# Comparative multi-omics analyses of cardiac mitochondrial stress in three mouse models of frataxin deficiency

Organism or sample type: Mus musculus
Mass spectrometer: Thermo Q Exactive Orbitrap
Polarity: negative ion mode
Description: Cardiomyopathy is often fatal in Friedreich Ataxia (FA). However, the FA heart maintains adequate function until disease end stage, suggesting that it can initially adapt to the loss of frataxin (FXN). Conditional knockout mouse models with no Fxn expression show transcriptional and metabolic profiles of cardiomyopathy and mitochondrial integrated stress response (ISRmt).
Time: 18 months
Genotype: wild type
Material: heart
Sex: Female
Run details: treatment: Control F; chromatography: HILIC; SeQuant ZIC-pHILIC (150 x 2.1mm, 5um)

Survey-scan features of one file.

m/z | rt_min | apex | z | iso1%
177.048 | 1.55 | 2.4e4 | - | -
193.050 | 1.55 | 1.8e4 | - | -
149.977 | 1.57 | 2.2e4 | - | -
122.036 | 1.57 | 1.8e4 | - | -
164.994 | 1.59 | 1.7e4 | - | -
177.055 | 1.59 | 1.7e4 | - | -
121.041 | 1.61 | 3.6e4 | - | -
346.055 | 1.61 | 1.6e4 | - | -
152.883 | 1.64 | 1.6e4 | - | -
164.046 | 1.66 | 1.6e4 | - | -
215.994 | 1.68 | 1.7e4 | - | -
194.906 | 1.70 | 1.6e4 | - | -
228.205 | 1.70 | 1.5e4 | - | -
109.000 | 1.72 | 4.3e4 | - | -
125.900 | 1.72 | 2.7e4 | - | -
166.993 | 1.74 | 1.4e4 | - | -
151.008 | 1.77 | 1.6e4 | - | -
154.034 | 1.77 | 1.4e4 | - | -
121.041 | 1.79 | 4.2e4 | - | -
213.149 | 1.79 | 1.6e4 | - | -
149.947 | 1.81 | 2.4e4 | - | -
143.991 | 1.81 | 1.9e4 | - | -
136.051 | 1.81 | 1.9e4 | - | -
119.976 | 1.81 | 1.8e4 | - | -
160.025 | 1.81 | 1.7e4 | - | -
107.956 | 1.81 | 1.6e4 | - | -
166.025 | 1.81 | 1.6e4 | - | -
545.047 | 1.83 | 3.8e4 | - | -
695.311 | 1.83 | 3.0e4 | - | -
145.025 | 1.83 | 1.5e4 | - | -
167.837 | 1.85 | 4.7e4 | - | -
109.001 | 1.85 | 4.4e4 | - | -
525.111 | 1.85 | 3.5e4 | - | -
125.900 | 1.85 | 3.0e4 | - | -
171.831 | 1.85 | 2.9e4 | - | -
529.052 | 1.85 | 2.8e4 | - | -
170.833 | 1.85 | 1.9e4 | - | -
350.125 | 1.87 | 1.5e5 | - | -
313.078 | 1.87 | 1.5e5 | - | -
481.034 | 1.87 | 1.3e5 | - | -
154.026 | 1.87 | 5.6e4 | - | -
177.048 | 1.87 | 2.3e4 | - | -
437.118 | 1.87 | 2.3e4 | - | -
479.069 | 1.87 | 2.1e4 | - | -
201.077 | 1.87 | 1.9e4 | - | -
132.868 | 1.87 | 1.8e4 | - | -
96.987 | 1.87 | 1.6e4 | - | -
599.401 | 1.89 | 5.3e4 | 1 | 37
325.103 | 1.89 | 4.5e4 | - | -
507.100 | 1.89 | 3.1e4 | - | -
79.956 | 1.89 | 3.0e4 | - | -
315.075 | 1.89 | 2.7e4 | - | -
297.047 | 1.89 | 1.8e4 | - | -
401.027 | 1.91 | 1.2e5 | - | -
325.184 | 1.91 | 5.1e4 | - | -
96.959 | 1.91 | 5.0e4 | - | -
465.039 | 1.91 | 4.5e4 | - | -
166.040 | 1.91 | 3.4e4 | - | -
412.966 | 1.91 | 2.8e4 | - | -
429.050 | 1.91 | 2.7e4 | - | -
553.285 | 1.93 | 1.6e5 | 1 | 30
293.179 | 1.93 | 1.4e5 | 1 | 18
311.168 | 1.93 | 7.5e4 | - | -
365.073 | 1.93 | 6.2e4 | - | -
279.163 | 1.93 | 5.6e4 | - | -
349.130 | 1.93 | 4.9e4 | - | -
309.174 | 1.93 | 3.9e4 | - | -
314.078 | 1.93 | 3.5e4 | - | -
95.951 | 1.93 | 3.3e4 | - | -
420.250 | 1.93 | 3.2e4 | - | -
307.158 | 1.93 | 3.0e4 | - | -
187.015 | 1.93 | 2.5e4 | - | -
353.010 | 1.96 | 1.7e5 | - | -
640.399 | 1.96 | 1.4e5 | 1 | 36
323.106 | 1.96 | 9.2e4 | - | -
297.153 | 1.96 | 8.4e4 | - | -
96.959 | 1.96 | 8.0e4 | - | -
347.151 | 1.96 | 6.4e4 | - | -
223.028 | 1.96 | 6.2e4 | - | -
693.122 | 1.96 | 5.2e4 | - | -
576.360 | 1.96 | 4.7e4 | - | -
469.302 | 1.96 | 4.3e4 | - | -
589.356 | 1.96 | 3.3e4 | - | -
305.140 | 1.96 | 3.0e4 | - | -
527.343 | 1.96 | 2.3e4 | - | -
183.041 | 1.96 | 1.9e4 | - | -
443.088 | 1.98 | 5.8e4 | - | -
251.132 | 1.98 | 5.7e4 | - | -
79.956 | 1.98 | 4.7e4 | - | -
109.000 | 1.98 | 3.9e4 | - | -
327.233 | 1.98 | 2.7e4 | - | -
183.030 | 1.98 | 2.3e4 | - | -
205.035 | 1.98 | 2.0e4 | - | -
333.074 | 2.00 | 1.6e5 | - | -
237.117 | 2.00 | 1.4e5 | - | -
169.834 | 2.00 | 5.0e4 | - | -
351.045 | 2.00 | 5.0e4 | - | -
283.110 | 2.00 | 3.5e4 | - | -
445.186 | 2.00 | 3.3e4 | - | -
411.260 | 2.00 | 3.2e4 | - | -
